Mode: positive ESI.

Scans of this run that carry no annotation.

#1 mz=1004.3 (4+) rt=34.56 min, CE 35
707.3 9301,
895.1 8144,
954.1 1821,
958.1 7123,
968.8 6493,
986.5 3186,
1063.3 6718,
1170.6 4001,
1171.3 9999

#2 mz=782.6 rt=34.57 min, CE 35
349.9 3310,
389.3 3374,
434.4 1675,
451.5 2230,
469.0 1528,
502.3 5449,
520.5 1028,
530.4 3667,
552.6 4167,
573.3 1672,
597.1 2044,
599.7 741,
615.4 5219,
628.5 1675,
641.6 5019,
645.0 1615,
653.5 2478,
693.4 2306,
699.5 5351,
707.9 9999,
736.3 7817,
764.3 8251

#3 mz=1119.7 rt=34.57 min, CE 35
596.3 1975,
778.4 5859,
812.2 3825,
817.4 5351,
867.3 7626,
957.4 4721,
958.0 9999,
1101.3 2749,
1102.5 7475

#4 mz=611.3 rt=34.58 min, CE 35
192.3 364,
195.1 1384,
196.1 945,
224.3 341,
236.2 507,
237.2 664,
349.3 386,
350.2 323,
365.2 666,
366.2 1153,
367.3 1672,
368.4 731,
369.4 855,
370.3 786,
397.2 4253,
398.3 7778,
399.3 8774,
414.3 318,
436.2 851,
437.2 1047,
438.2 1324,
448.2 2717,
449.2 8700,
450.3 9999,
577.4 303,
579.2 5102,
593.5 499,
594.4 385

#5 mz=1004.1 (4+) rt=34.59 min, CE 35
335.1 1871,
375.1 2401,
522.3 2685,
662.1 1877,
802.5 7338,
815.2 4924,
840.4 5043,
871.6 9999,
879.2 2298,
902.4 3625,
947.6 2583,
957.5 7997,
958.5 3850,
1055.1 4853,
1092.1 4472,
1122.5 6791,
1141.8 2020,
1169.9 2492,
1206.1 867

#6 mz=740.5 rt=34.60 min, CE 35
599.4 9999

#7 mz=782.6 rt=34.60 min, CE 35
317.1 1857,
438.1 4865,
446.9 975,
450.1 4760,
456.0 1468,
458.2 905,
497.4 1538,
502.3 4658,
510.9 1863,
523.6 1516,
526.6 2583,
599.3 1919,
609.6 2527,
610.4 1160,
620.3 983,
637.3 5893,
642.4 2683,
661.9 1680,
693.8 2256,
701.1 4829,
709.1 2783,
716.9 3630,
718.2 4580,
725.1 1158,
736.3 9999,
746.4 2328,
750.4 2038,
757.1 8476

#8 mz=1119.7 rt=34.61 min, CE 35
656.6 3127,
826.5 6557,
827.2 9999,
1005.5 5131,
1044.5 2153,
1081.7 6537,
1101.3 6811

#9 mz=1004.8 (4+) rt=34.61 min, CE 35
408.0 3706,
448.2 3127,
536.4 5385,
653.5 3728,
726.9 5380,
771.0 7499,
799.6 5761,
812.4 4841,
833.5 3029,
838.2 2971,
842.0 2417,
865.8 5991,
885.6 6498,
907.4 3813,
923.4 3862,
944.3 8764,
958.1 5126,
972.5 3571,
973.3 4736,
1053.1 3300,
1064.3 7651,
1134.0 2971,
1136.5 9999,
1171.6 4589,
1243.1 2563,
1332.8 2197,
1513.5 3418,
1602.0 2954

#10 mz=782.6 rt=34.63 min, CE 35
323.1 251,
326.3 965,
329.6 2272,
341.3 789,
378.2 1380,
404.3 905,
478.8 945,
491.6 767,
502.3 5707,
548.5 849,
553.5 3303,
557.1 933,
585.4 579,
610.4 1089,
620.5 2326,
626.5 420,
636.3 1208,
646.7 1141,
652.5 467,
707.8 9999,
709.4 387,
724.6 463,
736.2 6713,
736.8 657,
746.4 1014,
764.2 3703

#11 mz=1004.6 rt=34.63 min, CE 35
457.0 2459,
691.8 3640,
754.8 6396,
759.6 2054,
765.5 5312,
803.5 7470,
814.4 2157,
824.7 2030,
828.7 5043,
829.4 2112,
838.8 3750,
842.4 8661,
895.9 9999,
907.5 2502,
957.9 3686,
986.4 2413

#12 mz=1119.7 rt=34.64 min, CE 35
517.4 441,
688.1 368,
854.0 9999,
1009.0 1255,
1074.2 404
